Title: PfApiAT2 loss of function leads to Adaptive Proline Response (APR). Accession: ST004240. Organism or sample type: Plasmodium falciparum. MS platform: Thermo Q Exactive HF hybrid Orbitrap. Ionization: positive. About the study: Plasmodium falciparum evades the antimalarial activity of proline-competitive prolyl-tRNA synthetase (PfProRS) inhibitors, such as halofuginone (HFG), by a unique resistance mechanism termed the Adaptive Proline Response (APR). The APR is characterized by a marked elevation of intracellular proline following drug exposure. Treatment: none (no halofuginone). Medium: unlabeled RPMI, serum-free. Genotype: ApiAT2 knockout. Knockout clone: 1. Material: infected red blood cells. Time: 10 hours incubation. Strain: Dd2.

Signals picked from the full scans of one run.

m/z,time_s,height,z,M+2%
551.504,297,2.7e5,1,-
652.152,297,1.6e6,1,26
288.289,297,1.4e6,-,-
202.216,297,9.5e5,-,-
98.512,297,9.2e5,-,-
258.279,297,6.8e5,-,-
313.273,297,4.8e5,1,-
228.195,297,4.5e5,-,-
110.035,297,3.1e5,-,-
667.184,297,3.1e5,-,-
613.556,297,3.0e5,-,-
667.139,297,2.3e5,-,-
119.035,297,6.1e5,-,-
104.107,297,3.7e5,-,-
74.096,298,1.3e6,-,-
273.084,298,6.6e5,-,-
196.094,298,3.3e5,-,-
788.188,298,2.3e5,-,-
182.104,298,6.7e5,-,-
110.020,298,4.7e5,-,-
171.007,299,2.8e5,-,-
74.096,299,1.5e6,1,-
159.027,299,6.4e5,-,-
752.213,300,1.2e6,1,15
713.198,300,9.7e5,-,-
98.512,300,9.6e5,-,-
721.229,300,7.3e5,1,15
632.170,300,3.9e5,1,-
123.081,300,3.7e5,-,-
113.964,300,3.5e5,-,-
657.202,300,2.7e5,1,-
461.363,300,2.0e5,2,-
214.100,301,2.0e5,-,-
675.223,301,2.4e5,1,-
714.201,302,3.4e5,-,-
214.079,302,3.0e5,-,-
575.503,302,1.2e6,1,-
146.081,302,2.9e5,-,-
709.204,302,2.0e5,-,-
573.487,302,2.0e5,1,-
118.065,302,8.5e5,-,-
466.175,303,4.6e5,1,-
549.488,303,3.0e5,1,-
684.162,303,2.4e5,1,-
674.134,303,7.1e5,1,38
449.148,303,5.4e5,1,-
159.969,304,7.2e5,-,-
131.930,305,1.4e6,-,-
113.964,305,8.4e5,-,-
133.927,305,4.3e5,-,-
149.940,305,4.1e5,-,-
154.990,305,2.8e5,-,-
139.988,305,2.2e5,-,-
108.081,305,1.5e6,-,-
123.081,306,3.6e5,-,-
100.076,306,3.0e5,-,-
98.512,306,7.6e5,-,-
118.065,308,9.3e5,-,-
172.956,308,1.8e6,-,-
98.512,308,1.3e6,-,-
110.020,308,7.1e5,-,-
174.953,308,5.9e5,-,-
213.983,308,5.8e5,-,-
223.988,308,4.6e5,-,-
224.011,308,4.1e5,-,-
483.376,308,3.6e5,2,-
125.071,308,3.4e5,-,-
180.990,308,2.8e5,-,-
138.995,308,2.6e5,-,-
186.981,308,2.0e5,-,-
139.963,308,2.0e5,-,-
108.081,309,1.5e6,-,-
144.982,309,7.9e5,1,44
653.141,310,2.2e5,-,-
268.104,310,4.1e5,-,-
118.065,311,8.7e5,-,-
338.341,311,8.1e5,-,-
202.216,311,4.0e5,-,-
288.289,311,3.6e5,-,-
577.518,311,2.7e5,-,-
603.534,311,2.5e5,-,-
670.182,311,2.1e5,-,-
214.100,312,2.6e5,-,-
651.145,312,7.9e5,-,-
653.142,312,2.4e5,-,-
124.087,314,1.5e6,-,-
118.065,314,8.3e5,-,-
131.930,314,6.2e5,-,-
100.076,314,3.1e5,-,-
108.081,315,1.6e6,-,-
283.175,315,6.1e5,1,-
305.157,315,3.0e5,-,-
98.512,315,8.8e5,-,-
172.956,315,1.5e6,1,30
159.969,315,1.2e6,1,9
131.930,315,9.1e5,-,-
300.201,315,6.5e5,1,-
113.964,315,5.1e5,-,-
110.020,315,4.5e5,-,-
184.985,315,4.1e5,-,-
149.940,315,2.7e5,-,-
133.927,315,2.5e5,-,-
200.972,315,2.0e5,-,-
213.983,316,4.2e5,-,-
158.154,316,3.2e5,-,-
146.081,316,3.7e5,-,-
338.341,316,3.5e5,-,-
125.071,317,3.7e5,1,-
74.096,317,1.3e6,-,-
104.107,317,6.8e5,-,-
202.216,317,6.1e5,-,-
250.987,317,5.3e5,-,-
288.289,317,4.8e5,-,-
134.045,317,3.8e5,-,-
577.518,317,2.8e5,1,-
80.948,317,2.6e5,-,-
195.123,317,2.4e5,-,-
258.279,317,2.4e5,-,-
603.534,317,2.3e5,-,-
177.050,317,2.3e5,-,-
118.086,317,2.0e5,-,-
230.140,318,1.3e6,-,-
669.179,318,6.8e5,1,36
652.149,318,4.2e5,-,-
651.145,318,7.5e5,-,-
505.389,318,4.2e5,1,-
653.142,319,2.6e5,-,-
165.113,320,1.2e6,1,-
124.087,320,1.8e6,-,-
369.084,320,6.5e5,-,-
310.036,320,3.0e5,-,-
102.128,321,2.9e5,-,-
341.304,322,1.4e6,1,3
108.081,322,1.4e6,-,-
477.297,322,1.4e6,1,5
535.300,322,6.7e5,1,7
98.512,322,1.0e6,-,-
110.020,322,4.3e5,-,-
113.964,322,3.6e5,-,-
213.983,322,2.7e5,-,-
224.011,322,2.6e5,-,-
159.969,323,1.1e6,-,-
172.956,323,1.0e6,-,-
174.953,323,3.1e5,-,-
180.990,323,2.1e5,-,-
131.930,323,7.9e5,-,-
149.940,323,2.6e5,-,-
133.927,323,2.2e5,-,-
339.289,323,4.0e5,1,-
475.281,323,3.5e5,1,-
493.292,324,6.9e5,1,-
137.046,324,6.7e5,-,-
511.303,324,5.8e5,1,-
108.081,324,1.4e6,-,-
550.628,324,3.4e5,1,11
100.076,324,2.4e5,-,-
118.065,325,7.9e5,-,-
467.276,326,6.7e5,1,-
313.273,326,5.8e5,1,-
711.200,326,5.8e5,1,35
669.179,326,5.2e5,-,-
485.287,326,4.6e5,1,15
202.216,326,4.0e5,-,-
288.289,326,3.9e5,-,-
449.266,326,3.7e5,1,-
104.107,326,3.6e5,-,-
284.098,326,3.0e5,-,-
697.209,326,2.6e5,1,-
134.045,326,2.2e5,-,-
640.587,326,2.1e5,1,-
258.279,326,2.0e5,-,-
113.964,326,1.2e6,-,-
98.512,326,1.1e6,-,-
174.953,326,7.1e5,-,-
110.020,326,5.4e5,-,-
154.990,326,4.5e5,-,-
138.995,326,4.3e5,-,-
213.983,326,4.0e5,-,-
143.959,326,3.5e5,-,-
180.990,326,3.1e5,-,-
186.981,326,2.0e5,-,-
774.541,327,1.2e6,1,-
527.403,327,3.3e5,2,-
83.728,327,2.3e5,-,-
721.229,327,2.1e5,1,-
118.065,327,8.1e5,-,-
484.282,327,2.3e5,-,-
214.100,327,2.2e5,-,-
182.985,328,1.7e6,-,-
141.958,328,1.1e6,-,-
749.529,328,7.4e5,-,-
83.616,328,6.5e5,-,-
159.969,328,4.3e5,-,-
172.956,328,4.3e5,-,-
98.512,328,3.1e5,-,-
83.728,328,3.0e5,-,-
83.392,328,2.5e5,-,-
131.930,328,2.5e5,-,-
83.615,328,2.3e5,-,-
113.964,328,2.1e5,-,-
184.985,328,2.0e5,-,-
788.520,328,4.8e5,1,-
108.081,329,1.1e6,-,-
748.525,329,1.5e6,-,-
738.542,329,3.6e5,1,-
766.571,329,1.9e5,1,-
790.536,329,9.7e5,1,-
118.065,330,8.2e5,-,-
722.510,330,3.2e5,1,-
85.393,330,2.9e5,-,-
80.502,330,2.3e5,-,-
214.086,330,6.0e5,-,-
338.341,330,3.9e5,-,-
174.038,331,7.3e5,-,-
211.105,331,5.9e5,-,-
85.394,331,5.3e5,-,-
85.169,331,4.1e5,-,-
85.505,331,2.4e5,-,-
182.985,332,1.1e6,-,-
141.958,332,8.5e5,-,-
730.573,332,5.8e5,1,14
728.557,332,5.7e5,1,-
755.572,332,5.0e5,1,-
754.535,332,4.9e5,1,-
159.969,332,3.5e5,-,-
82.279,332,2.9e5,-,-
783.606,332,2.2e5,1,-
762.504,332,3.0e5,1,-
780.551,332,2.7e5,1,-
82.279,333,4.2e5,-,-
153.053,333,3.2e5,-,-
726.538,333,8.2e5,1,-
752.519,333,3.4e5,-,-
82.390,333,2.0e5,-,-
82.726,333,2.1e5,-,-
141.958,334,1.4e6,-,-
124.087,334,1.4e6,-,-
182.985,334,1.2e6,1,16
702.542,334,1.0e6,1,-
98.512,334,4.0e5,-,-
82.951,334,3.7e5,-,-
172.956,334,3.5e5,-,-
700.526,334,2.9e5,1,-
131.930,334,2.7e5,-,-
159.969,334,2.2e5,-,-
113.964,334,2.0e5,-,-
214.099,334,2.0e5,-,-
362.341,334,2.0e5,1,-
82.727,334,4.9e5,-,-
605.550,334,3.3e5,-,-
712.489,334,2.3e5,-,-
82.838,334,2.0e5,-,-
603.534,335,3.1e5,1,-
82.503,335,2.8e5,-,-
79.835,335,3.1e5,-,-
749.576,335,2.2e5,1,-
130.159,336,1.0e6,-,-
79.835,336,8.0e5,-,-
760.582,336,5.2e5,-,-
104.107,336,3.2e5,-,-
288.289,336,2.9e5,-,-
614.180,336,2.8e5,-,-
228.195,336,2.4e5,-,-
601.518,336,2.3e5,-,-
204.086,336,2.1e5,-,-
732.552,336,1.3e6,1,13
79.947,336,4.4e5,-,-
731.540,336,3.4e5,-,-
242.284,336,4.6e5,1,-
79.612,336,4.6e5,-,-
549.416,336,2.3e5,2,-
79.836,337,1.7e6,-,-
577.519,337,9.8e5,-,-
360.362,337,6.9e5,1,-
730.536,337,6.7e5,-,-
79.948,337,6.3e5,-,-
777.584,337,2.3e5,1,-
79.946,337,2.1e5,-,-
728.521,337,2.5e5,-,-
575.503,337,4.0e5,-,-
704.521,338,1.8e6,-,-
136.061,338,1.2e6,-,-
578.522,338,4.4e5,-,-
83.576,338,4.1e5,-,-
79.724,338,2.6e5,-,-
79.388,338,2.2e5,-,-
108.081,338,8.6e5,-,-
136.062,339,1.4e6,-,-
705.524,339,7.5e5,1,-
688.489,339,1.2e6,1,-
108.081,339,1.1e6,-,-
702.505,339,4.8e5,1,-
344.227,339,4.7e5,-,-
700.490,339,2.5e5,1,-
76.722,339,2.4e5,-,-
535.400,339,2.2e5,-,-
359.305,339,2.1e5,-,-
339.288,339,1.0e6,1,-
692.518,340,9.0e5,1,9
118.065,340,7.4e5,-,-
182.985,340,5.5e5,-,-
141.958,340,4.9e5,-,-
159.969,340,2.1e5,-,-
686.474,340,6.2e5,1,-
732.516,340,5.4e5,1,-
627.534,340,3.8e5,1,-
90.281,340,3.0e5,-,-
676.490,340,2.1e5,1,-
74.096,341,1.0e6,1,-
662.475,341,4.2e5,1,-
384.114,341,4.0e5,-,-
730.500,341,2.7e5,1,-
798.526,341,2.5e5,-,-
101.071,341,3.8e5,-,-
664.490,341,3.1e5,1,-
782.495,341,2.2e5,-,-
362.341,342,3.4e5,-,-
784.510,342,8.1e5,1,-
214.100,342,2.5e5,-,-
74.096,342,1.1e6,-,-
186.212,342,1.3e6,-,-
287.248,342,2.6e5,-,-
734.531,343,2.5e5,1,-
87.615,343,2.0e5,-,-
786.526,343,1.8e6,1,-
605.549,343,2.9e5,1,-
736.547,343,2.5e5,-,-
678.175,343,2.5e5,1,-
776.541,344,3.3e5,-,-
328.320,344,1.3e6,1,-
760.582,344,9.0e5,-,-
583.323,344,7.9e5,1,-
571.428,344,5.3e5,-,-
603.534,344,4.1e5,-,-
186.512,344,4.1e5,-,-
185.934,344,4.0e5,-,-
577.518,344,3.6e5,-,-
758.567,344,3.4e5,-,-
601.334,344,3.2e5,-,-
249.184,344,2.9e5,-,-
335.008,344,2.5e5,-,-
391.283,344,2.4e5,-,-
333.618,344,2.2e5,-,-
774.525,344,2.0e5,-,-
210.058,344,2.0e5,-,-
614.179,344,1.9e5,-,-
733.555,344,5.3e5,1,-
338.341,344,4.0e5,-,-
86.095,344,3.6e5,-,-
326.305,344,2.7e5,-,-
341.304,344,2.3e5,-,-
732.552,345,1.2e6,-,-
761.513,345,3.4e5,-,-
571.930,345,3.1e5,2,-
83.576,345,7.2e5,-,-
761.585,345,3.6e5,-,-
302.296,345,3.4e5,-,-
730.536,345,3.1e5,1,-
315.308,345,2.2e5,-,-
86.096,346,5.9e5,-,-
187.218,346,1.2e6,1,-
314.305,346,1.2e6,-,-
760.510,346,9.6e5,-,-
621.415,346,8.5e5,-,-
244.263,346,8.0e5,-,-
317.324,346,6.5e5,-,-
369.427,346,5.8e5,-,-
256.299,346,3.1e5,-,-
314.341,346,2.9e5,-,-
758.494,346,2.7e5,-,-
263.073,346,2.4e5,-,-
118.065,346,9.9e5,1,-
215.089,346,2.6e5,-,-
216.096,346,2.1e5,-,-
136.021,347,2.0e5,-,-
146.081,347,3.3e5,-,-
359.305,347,2.3e5,-,-
128.143,347,2.3e5,-,-
320.294,347,2.0e5,-,-
351.308,347,1.9e5,-,-
348.289,347,1.4e6,1,-
615.178,347,1.3e6,-,-
74.096,347,1.3e6,-,-
286.310,347,5.2e5,1,-
284.318,347,4.4e5,-,-
622.418,347,2.9e5,-,-
555.292,348,2.9e5,1,-
214.098,348,2.4e5,-,-
108.081,348,1.1e6,-,-
557.412,348,4.1e5,2,-
149.023,348,3.6e5,-,-
217.107,348,3.5e5,-,-
588.509,348,2.9e5,1,-
74.096,349,1.3e6,-,-
270.315,349,1.0e6,1,-
350.305,349,7.0e5,-,-
360.374,349,2.7e5,-,-
214.081,349,2.6e5,-,-
286.273,350,3.2e5,-,-
340.393,350,4.7e5,1,-
